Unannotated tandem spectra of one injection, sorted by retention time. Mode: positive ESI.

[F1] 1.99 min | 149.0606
84.0443  15
102.9649  7
130.9698  5
149.0592  100

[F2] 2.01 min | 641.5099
145.9343  13
168.0316  15
176.0313  16
217.1001  13
245.9388  24
246.9661  22
271.1230  14
272.0054  17
277.1328  15
288.0669  13
290.9572  15
292.9256  15
298.9568  16
336.0236  18
354.9330  17
393.9764  27
413.9807  18
457.9858  17
462.8071  18
475.9979  16
479.9961  15
496.9798  16
518.0127  18
528.1402  14
540.0022  14
562.0257  43
569.2610  21
581.9875  34
582.0170  27
583.0402  15
597.9949  15
602.0272  100
603.0127  21
615.5702  15
619.9825  17
641.5027  74

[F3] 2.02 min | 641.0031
125.9829  4
165.9458  4
180.9795  3
212.9078  3
243.9414  5
267.9454  4
274.9276  3
309.9459  4
311.9427  7
328.9512  4
331.9533  4
337.1759  3
350.9511  7
365.0444  4
371.9642  3
405.9446  3
417.3531  3
480.6502  3
501.9847  4
531.9265  4
537.0983  3
538.0119  4
548.1483  3
562.0312  6
601.9562  5
602.0203  38
603.1135  3
604.0175  4
606.4505  3
609.6909  4
622.0466  5
638.7895  3
641.0046  100

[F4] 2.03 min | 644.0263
99.0431  7
185.9440  6
204.9750  5
245.9345  5
246.9237  12
250.9509  6
268.8504  7
268.9891  6
290.8966  5
292.1160  6
295.9844  8
408.9597  6
438.4888  7
455.4911  7
455.9885  5
467.7668  6
471.1561  6
537.9668  6
539.9980  10
545.0763  5
550.4321  11
562.0104  8
564.4272  5
576.0094  5
583.0286  5
602.0145  36
603.0206  10
611.9750  5
640.9397  8
641.0028  100
641.2487  7
641.4942  29
642.0143  8

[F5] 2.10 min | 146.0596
84.0803  4
84.9617  4
85.0276  5
99.0440  12
104.0451  6
122.0197  12
128.0470  9
128.0713  7
129.0547  4
144.0255  5
146.0618  100

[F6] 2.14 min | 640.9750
123.9918  27
174.0701  21
212.9114  35
213.9546  20
222.9448  20
243.0968  20
247.9280  23
286.9372  20
293.8913  25
309.9045  23
330.9854  21
331.9463  30
338.0792  20
350.9905  26
369.0522  26
375.2765  40
393.9737  26
398.9647  28
433.9996  21
460.5432  22
460.9768  21
476.9012  22
478.0114  32
481.9747  30
502.9923  23
517.9990  26
520.0003  22
537.9813  23
540.0106  35
582.0199  26
602.0292  100
603.0231  77
609.2297  23
622.0177  38
637.9810  25
639.3469  21

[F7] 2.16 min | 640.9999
89.9904  29
90.0748  22
162.0081  20
167.0033  19
182.9690  29
228.9727  27
229.9436  20
247.9323  17
264.8695  19
267.9444  19
269.9500  17
312.2253  23
329.9620  31
330.9547  23
336.9458  20
394.9626  20
408.9382  18
424.0316  17
439.3999  20
447.2819  17
448.9566  26
499.2089  20
518.0237  17
537.9821  20
540.0110  27
561.9163  18
568.0546  17
576.9193  17
582.0093  27
583.0177  27
585.2656  19
586.1490  23
602.0186  100
603.4058  32
637.9843  21
640.9917  61

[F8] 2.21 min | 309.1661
107.0487  5
118.0605  7
147.1186  8
156.0113  21
170.0819  8
178.0475  8
192.8603  6
194.9695  6
216.9959  6
236.8692  5
237.1243  5
269.1619  9
288.0596  9
307.1624  12
309.1661  100

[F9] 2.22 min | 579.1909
124.1269  2
145.0968  3
156.0072  3
231.0366  5
240.0936  3
266.9715  3
273.0290  6
292.9351  4
293.0124  100
294.0174  8
295.0079  12
309.1332  2
309.1708  18
310.9853  5
311.0284  16
311.1458  3
317.2159  4
325.9974  2
326.0595  4
326.9836  3
328.0363  4
328.0746  3
330.1431  4
343.1504  3
362.8969  4
363.0107  3
365.0886  3
377.0634  3
408.0359  3
410.0223  3
461.9198  3
463.1295  4
490.9850  5
494.2205  3
531.1086  3
558.0250  3

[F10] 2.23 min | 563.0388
156.0148  5
162.9131  2
169.0579  2
183.0033  3
229.9369  3
236.2007  4
251.0484  2
252.0386  3
271.0323  4
285.0555  2
292.8836  3
292.9597  3
293.0154  100
293.1919  4
294.0139  12
295.0051  9
295.0922  2
295.1510  2
311.0215  13
312.0226  3
322.0294  3
337.0382  3
397.1001  3
414.9878  2
427.2796  3
459.1357  2
460.0436  3
465.5055  2
486.9698  4
487.4755  3
488.0470  3
500.9426  3
514.7258  2
543.1047  2
561.0981  2

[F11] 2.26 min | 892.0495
117.0695  2
156.0113  18
245.9379  3
249.9818  3
271.0321  44
272.0332  4
273.0246  4
290.9264  3
293.0554  2
331.2886  2
332.9961  3
333.9346  3
365.9755  3
374.4373  3
412.0120  3
413.9772  3
455.9859  4
468.9708  3
488.7846  3
488.9821  3
490.3434  3
509.0382  3
539.9323  4
539.9894  6
542.5487  4
558.0139  9
621.9138  3
622.0282  100
623.0247  15
624.0454  3
663.4450  3
675.8810  3
677.0161  3
704.4634  3
711.8895  3
767.4235  3

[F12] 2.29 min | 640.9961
167.9995  19
178.0739  12
185.9565  12
186.1189  24
202.9576  11
208.0929  11
243.9291  11
244.9282  12
247.9298  15
267.9401  13
267.9729  11
287.0677  14
287.9444  19
307.9950  11
315.0058  12
347.0758  13
364.8400  11
365.1345  12
412.9696  13
463.0613  19
477.9840  16
490.0015  14
501.1607  15
519.9699  11
553.9446  16
562.0003  17
562.9896  11
582.0246  12
584.0070  18
588.9236  14
595.1343  13
596.5091  13
602.0313  100
617.9912  12
621.0207  12
637.9823  20

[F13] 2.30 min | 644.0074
86.1022  2
183.9527  1
191.9590  1
209.1598  1
244.0845  1
247.0858  1
258.1290  1
273.0778  1
274.9281  1
300.9872  2
333.9498  1
419.0663  2
435.9573  1
455.1248  1
457.9901  2
462.0244  1
470.0725  1
480.0409  1
514.9809  1
521.9458  1
541.0347  1
543.7024  1
555.0031  2
586.1036  1
602.0214  7
603.0452  3
612.9661  2
622.0259  2
637.9752  1
639.9800  1
641.0045  16
641.5112  6
641.7277  2
641.9964  1
642.0574  1
644.0096  100

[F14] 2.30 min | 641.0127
158.9952  25
172.0252  15
177.0554  13
232.9240  15
274.0394  13
274.9432  14
275.0504  16
335.0169  25
336.9461  18
339.9431  16
341.0302  16
350.0878  17
355.0180  18
363.9084  17
381.4265  25
382.0265  14
394.8797  14
395.0158  14
435.9767  26
455.9945  14
502.0109  13
518.0090  41
525.0117  20
525.0555  15
537.5110  16
562.0040  20
564.5611  13
579.8143  16
597.9422  13
601.9099  13
602.0157  100
603.0042  29
606.1021  19
617.9876  15
622.0583  28
631.3071  19

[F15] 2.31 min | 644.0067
125.0699  1
136.8886  2
204.9713  1
245.9345  1
251.9233  1
285.1158  1
333.9562  1
339.6521  1
348.9964  1
393.9023  1
412.9376  1
432.4251  2
438.9097  1
444.0919  1
455.9802  1
459.6909  1
487.5428  1
494.4812  1
500.1338  1
500.8089  1
519.0187  1
542.0124  2
544.4573  1
546.2397  1
570.1051  1
572.0707  1
582.0098  1
597.9697  1
600.0822  1
601.9250  1
602.0262  8
603.0214  2
631.3705  1
641.0048  18
641.5078  4
644.0098  100

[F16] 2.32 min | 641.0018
246.9899  9
247.9314  17
262.9263  10
269.9382  9
278.8489  9
279.9850  9
288.9233  8
290.9778  11
327.9565  14
331.9680  8
353.9601  8
374.9441  9
392.9775  8
393.9105  8
398.9541  13
417.1258  13
455.9845  25
458.1193  9
458.9138  9
477.9986  14
479.0174  9
495.1039  9
521.1710  15
540.0191  23
541.6973  13
542.0003  18
554.4829  11
561.9916  14
562.0182  14
582.0095  9
600.7182  11
602.0209  63
617.2918  13
622.0423  10
641.0037  100

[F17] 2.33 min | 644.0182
204.9536  1
227.0097  1
227.9293  1
248.9009  1
284.9476  1
287.1458  1
288.9304  1
288.9896  2
293.9427  2
296.8756  1
311.0002  1
316.0969  1
321.0132  1
331.9578  2
332.6810  2
333.9792  1
337.9467  1
353.9487  1
353.9941  1
368.9554  1
416.9515  1
447.0195  1
456.9947  1
461.9368  1
524.8745  1
546.0352  1
581.9955  2
582.0265  1
602.0223  12
603.0065  3
606.8587  1
641.0045  20
641.1807  1
641.5107  4
642.0101  4
644.0119  100

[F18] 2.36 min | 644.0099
97.0218  2
214.9809  2
237.9824  2
290.9279  3
304.9452  2
312.0624  2
317.9989  2
342.7952  2
361.0507  2
370.1861  2
408.0554  2
436.9893  2
465.0047  2
510.0784  2
517.9932  2
541.1779  2
562.0063  2
576.9971  2
579.9400  2
586.0066  2
592.0138  2
601.9103  2
602.0232  18
603.0317  2
603.4057  2
627.0276  2
637.9680  4
641.0067  23
641.2214  4
641.5131  7
641.6819  2
641.9990  4
644.0107  100

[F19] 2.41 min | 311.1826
99.0443  10
138.0006  8
163.0792  7
175.1459  7
187.0399  15
205.0138  16
209.1512  6
210.1146  6
221.0737  10
230.9420  7
242.9208  9
243.0189  7
262.0951  5
277.2118  7
284.0135  7
286.9262  11
288.9999  7
292.1168  19
293.2123  7
309.1295  6
311.1833  100

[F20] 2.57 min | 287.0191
92.0509  15
93.0514  6
108.0449  19
110.0425  4
115.0857  5
120.0511  3
121.1245  4
128.1086  3
130.0195  4
135.0768  5
147.1150  4
149.0861  5
155.9676  4
156.0110  100
157.0168  7
157.1058  3
158.0114  6
160.0096  3
167.0711  4
175.1070  4
211.1314  6
216.1511  4
219.0476  5
239.0875  3
244.1187  3
245.1343  6
249.1489  3
251.1653  10
251.2744  3
252.9502  4
267.1711  4
269.1695  5
281.8989  3
285.0215  15
285.1778  3
287.0169  42

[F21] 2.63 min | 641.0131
125.9461  26
138.0541  24
192.8904  20
229.0359  17
242.9282  16
255.0149  19
256.9571  21
265.9422  16
274.9318  16
286.9388  16
305.9637  18
312.9798  20
331.9622  22
353.9526  20
362.9066  17
387.0476  19
389.1070  20
414.2932  31
438.1481  17
441.2600  25
450.9998  22
457.9565  21
497.0369  20
499.9977  26
518.0022  21
526.0031  19
540.2170  17
542.0127  17
560.2510  19
576.9753  19
597.1841  18
602.0275  100
603.0045  28
612.6539  24
623.2266  18
630.9236  23

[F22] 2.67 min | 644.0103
76.8863  4
125.9905  5
171.9521  4
175.9949  3
183.1089  5
192.8871  3
233.0717  3
243.0208  4
246.9167  5
247.0565  3
277.0824  5
329.1079  5
345.9138  3
346.1147  6
352.8968  4
378.9583  3
393.9652  4
396.8887  4
407.0612  4
414.0375  4
453.9951  5
470.9944  4
479.9948  5
487.0757  4
518.0112  4
522.9878  4
535.1134  4
539.2534  4
575.8011  4
577.0264  4
582.0226  4
602.0281  21
622.0258  5
640.9905  16
641.5057  11
644.0102  100

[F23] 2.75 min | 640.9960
130.9969  11
137.0522  12
174.0521  13
190.9755  11
200.0556  14
215.0268  12
250.1398  11
265.9837  16
267.9352  12
270.9958  11
287.9491  12
297.9108  13
327.1640  11
329.9576  33
355.9597  13
357.1145  15
381.1342  15
387.8922  13
439.0543  12
458.4487  12
477.9926  12
497.9982  14
502.9441  20
520.2512  11
532.7656  11
533.4819  13
562.0051  14
582.0115  36
582.4995  12
593.0329  15
601.7556  13
602.0255  85
603.0266  30
637.9692  19
639.1866  11
641.0052  100

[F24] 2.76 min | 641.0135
158.0221  12
184.0534  9
228.9099  9
231.0652  11
245.9424  9
247.9348  14
250.0546  10
252.9528  9
263.9557  12
285.9449  8
290.9254  9
291.9271  9
295.1409  9
308.0100  8
309.9476  10
330.8752  9
353.9626  10
356.1982  8
413.0771  11
415.0978  12
415.9682  13
418.1577  11
458.9913  11
501.9943  10
519.0256  8
535.6178  13
537.9982  12
540.0258  14
560.2817  9
597.3060  9
602.0320  54
603.0126  16
631.5057  8
638.2888  11
638.9866  11
641.0059  100

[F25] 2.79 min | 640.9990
77.0815  14
103.9890  12
123.9971  11
203.0781  9
206.0887  18
218.0444  13
222.9713  11
245.9436  11
247.9959  9
252.9291  11
256.9194  9
279.0990  12
284.9673  10
287.0877  14
287.9389  10
290.9152  10
328.1747  15
332.9608  9
338.9890  10
373.9645  16
374.1131  13
392.0115  13
400.0021  10
504.2073  12
518.0028  11
522.0068  10
526.3021  9
526.9145  10
536.5160  13
536.9689  11
552.5375  11
576.8441  13
602.0262  53
603.0339  26
621.0822  9
641.0067  100

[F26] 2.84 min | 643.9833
125.0436  10
189.1971  9
206.9813  9
228.9336  8
241.0356  8
254.9227  16
263.9273  8
278.9553  10
309.6936  8
318.0317  10
342.0261  9
348.9989  8
349.1141  9
418.9182  7
432.9812  9
437.9017  8
455.0641  8
477.9809  11
480.1001  9
482.0026  8
482.1350  8
502.5426  9
508.9493  10
533.1481  9
542.0114  13
567.2867  8
581.0827  8
582.5470  8
594.6876  9
602.0303  36
622.0276  15
637.9636  9
641.0070  100
641.1469  9
641.5045  56
642.0132  18

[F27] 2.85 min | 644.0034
151.0075  2
212.9032  2
213.9653  3
259.0573  3
260.9931  3
268.9235  2
269.9962  3
272.1455  3
328.1016  2
329.0034  4
331.2165  3
371.9680  2
373.8883  2
373.9537  2
382.4518  2
385.1315  2
391.8156  2
403.4763  2
411.1577  3
465.0246  2
465.1931  2
480.8748  3
521.0049  3
527.9349  2
528.1956  3
538.0052  2
582.0128  5
583.0092  2
602.0197  24
623.0120  3
637.9011  2
641.0142  10
641.4990  13
642.0112  4
642.2635  3
644.0114  100

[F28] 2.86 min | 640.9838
125.9942  17
142.9435  16
149.0605  14
161.9917  12
186.9629  15
242.9292  15
246.9860  15
247.0792  14
247.9302  12
249.9336  12
283.1307  16
293.1451  12
301.0877  13
309.1330  14
320.1469  17
363.0521  17
383.1911  15
385.0424  26
393.9683  15
431.8053  12
432.9807  18
439.9725  14
452.2200  13
455.9856  18
482.1083  17
484.9073  22
520.0078  32
524.6625  15
540.0062  17
542.0104  15
575.9899  16
582.0143  20
602.0186  100
603.0282  19
617.9659  16
622.0517  21

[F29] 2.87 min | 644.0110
114.9257  3
138.0591  2
182.0242  3
212.9200  2
222.9819  3
235.1286  2
237.1053  3
247.9043  2
267.0608  2
325.1256  2
337.0171  3
342.1242  2
349.9602  2
364.0863  3
366.1261  3
397.0747  2
397.9643  2
435.4612  3
456.8698  2
458.0580  2
499.0052  2
520.1028  2
521.9985  2
524.5286  3
528.4811  2
537.0828  3
552.0830  2
561.9812  3
566.5817  2
599.2896  3
602.0245  17
622.0444  2
625.4290  2
641.0007  12
641.5043  11
644.0092  100

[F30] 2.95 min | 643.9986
123.0460  13
142.9484  12
164.9233  8
200.0291  7
220.0325  9
238.0349  13
247.9270  13
258.8943  8
262.8542  8
281.1319  8
307.0883  8
317.0957  11
397.4463  9
424.2846  9
499.0086  9
517.9971  15
533.0042  8
540.0056  16
547.1056  8
562.0171  8
582.0087  8
583.0255  9
601.9275  10
602.0271  100
603.0159  19
617.9012  10
622.0405  9
622.9666  9
623.2003  12
625.2092  11
640.9796  21
641.0167  34
641.4285  9
641.5000  19
641.9998  10
642.3383  8

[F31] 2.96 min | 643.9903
146.0900  15
174.0507  15
198.0883  14
224.9825  20
228.0912  15
233.0091  14
238.9310  19
241.9506  15
244.9259  14
247.0808  25
279.0543  14
292.0836  21
300.1474  14
309.1994  17
319.9904  18
320.0667  15
346.1535  16
354.9480  27
357.0991  14
366.9454  18
368.1709  14
371.1200  18
374.0116  25
440.9575  17
527.2598  14
539.9149  14
540.9515  17
567.9905  14
581.0923  21
602.0288  38
603.0280  26
617.9659  26
622.0457  14
640.9982  100
641.2243  21
641.5001  25

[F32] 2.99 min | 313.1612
85.1006  5
97.9884  9
105.0332  15
149.0598  100
150.0613  7
160.0148  5
162.0956  6
183.1024  6
189.0337  9
190.9802  9
192.0361  5
194.0686  4
222.9468  5
225.8988  6
227.0564  14
245.0738  8
247.0810  5
254.1583  8
263.0808  22
270.2721  6
277.0788  6
278.0697  5
278.8472  4
285.0511  7
290.0856  5
290.1251  10
293.0760  5
311.0791  5
311.1521  12
311.2213  4
313.1635  29

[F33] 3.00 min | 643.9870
146.9729  6
164.9341  6
223.1218  6
240.0226  12
240.9622  9
247.0350  8
261.0489  6
290.9919  6
309.0112  6
311.1756  8
312.1421  6
314.9819  7
315.0939  7
335.1169  12
339.2256  6
359.9926  6
384.8247  8
415.8817  7
432.0709  7
435.0269  6
439.7148  7
441.0670  7
444.1732  8
470.2401  8
485.5120  11
502.9765  7
512.5979  7
562.0060  15
567.1503  8
579.0927  9
581.9996  12
591.2040  9
602.0272  29
603.0292  8
641.0052  100
641.5096  32

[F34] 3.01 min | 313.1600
95.0862  5
105.0327  12
107.0231  9
140.9952  6
148.0887  7
149.0361  8
149.0590  100
150.0643  7
189.0443  5
209.0516  6
213.1110  5
217.1617  8
224.9339  6
231.0543  6
244.1480  8
245.0732  8
247.0795  10
263.0784  6
265.0831  10
266.1431  10
271.1377  7
279.1597  8
285.1028  6
293.1293  8
303.1974  7
311.1449  19
313.1588  30

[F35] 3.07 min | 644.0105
442.1451  1
602.0238  4
622.0256  1
640.9188  1
641.0056  21
641.5018  7
642.0001  1
644.0106  100

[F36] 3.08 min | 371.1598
125.1360  11
227.9247  17
242.0498  11
243.9464  13
247.9294  14
251.9374  12
269.9328  14
289.7096  11
297.9923  21
328.9945  12
331.9491  14
342.8999  11
347.7509  12
349.0021  47
351.1686  15
357.0139  11
357.9900  12
358.0115  14
360.0143  16
369.3502  29
371.1609  100

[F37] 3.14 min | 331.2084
105.0294  8
112.9890  3
123.0491  3
140.0016  3
149.0611  48
155.0833  4
178.0791  4
179.0474  4
182.0705  4
183.1132  4
202.0764  3
207.0163  3
207.0769  3
216.0513  6
221.0905  6
223.0657  4
224.0798  4
225.0888  8
245.0043  5
249.0932  11
267.1016  23
268.1035  10
271.1006  6
273.1441  4
277.0972  5
285.1104  7
285.2545  4
295.0937  32
296.0970  6
297.0711  4
297.0971  3
297.2619  4
313.0993  5
329.0488  3
329.1952  10
331.2091  100

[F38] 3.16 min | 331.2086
105.0343  5
107.0492  2
111.0755  4
144.0806  2
149.0601  37
151.1046  4
165.0750  2
191.2107  2
194.1044  2
208.0855  3
217.0448  2
218.0684  2
221.0936  2
227.0705  4
231.0464  3
239.1039  3
243.1833  2
249.0930  3
254.0098  2
256.9767  2
257.0767  2
263.0820  2
267.1093  3
271.0893  3
274.1024  3
286.1663  3
294.2205  3
295.0954  21
295.2551  3
296.0964  4
304.0941  3
308.9979  2
313.1035  3
329.0906  4
329.1979  11
331.2099  100

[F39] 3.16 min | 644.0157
167.0365  3
170.9449  2
211.1124  2
228.1835  3
244.9277  3
246.9163  3
247.9341  2
252.9325  2
312.9343  2
319.0254  2
321.8898  4
322.7168  2
325.0345  3
343.0828  2
368.8468  3
387.0851  3
389.9763  5
394.9907  3
401.8965  2
409.4870  3
412.0354  3
425.0753  2
459.2258  2
469.9952  3
475.9857  2
537.6201  3
539.9999  4
565.7549  3
601.1111  2
602.0131  14
619.9431  2
639.9774  4
641.0003  18
641.5138  3
641.9726  2
644.0111  100

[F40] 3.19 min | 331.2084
105.0345  3
123.0447  7
139.0416  2
144.0485  2
149.0338  2
149.0589  29
150.0598  4
173.0583  3
181.0648  2
183.0534  2
188.0450  2
197.0624  2
209.0329  2
210.0635  3
225.0958  6
226.0955  3
227.0298  2
228.0601  2
232.0334  3
247.0603  2
252.2003  2
261.9296  2
262.0488  2
264.0702  2
267.1049  5
285.1451  2
287.0156  2
295.0964  10
299.1854  3
307.0197  3
309.0721  2
313.1062  4
326.9628  2
329.1014  3
329.1939  8
331.2088  100

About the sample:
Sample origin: Homo sapiens
Instrument: impact
Sample: extract: ethanol-water (9:1); material: feces; clinical group: healthy; time: day 18; method: C18 reverse phase, ESI positive, Maxis Impact HD
Project: Malawi Legume Study
